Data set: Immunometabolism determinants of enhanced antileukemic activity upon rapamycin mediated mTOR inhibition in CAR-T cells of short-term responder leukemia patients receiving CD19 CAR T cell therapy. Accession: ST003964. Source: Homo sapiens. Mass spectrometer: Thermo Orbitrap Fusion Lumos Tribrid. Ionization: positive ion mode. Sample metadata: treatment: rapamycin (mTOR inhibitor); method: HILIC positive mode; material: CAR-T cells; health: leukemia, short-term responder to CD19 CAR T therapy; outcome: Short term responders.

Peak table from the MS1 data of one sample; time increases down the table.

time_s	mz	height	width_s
67	452.3946	4.8e5	6
67	229.1426	4.5e5	6
67	234.1851	3.1e5	3
67	242.2117	2.5e5	4
67	179.1180	2.4e5	68
67	151.1481	2.2e5	4
67	150.1277	1.7e5	2
67	422.3115	1.3e6	3
67	444.3321	4.3e5	2
67	438.3786	4.3e5	8
67	468.3319	3.7e5	4
67	101.0597	3.7e5	5
67	402.3581	1.9e5	3
67	233.1748	1.7e5	3
68	383.3155	1.4e6	4
68	611.1568	6.8e5	3
68	385.1774	6.7e5	5
68	506.4046	5.8e5	4
68	424.3635	4.5e5	4
68	335.2945	4.3e5	6
68	319.2996	4.0e5	4
68	326.3050	3.8e5	3
68	328.3212	2.7e5	2
68	239.2370	2.4e5	2
68	281.2476	1.3e6	3
68	263.2370	6.9e5	2
68	156.1131	5.5e5	8
68	496.4205	5.4e5	3
68	500.2434	4.9e5	3
68	245.2266	3.6e5	3
68	341.2683	2.9e5	3
68	481.2488	2.6e5	3
69	123.0804	7.6e5	11
69	482.4046	7.4e5	4
69	343.1880	7.0e5	3
69	353.2681	6.0e5	4
69	370.3313	5.3e5	4
69	83.0491	4.4e5	4
69	348.2904	2.4e5	3
69	334.3104	2.1e5	4
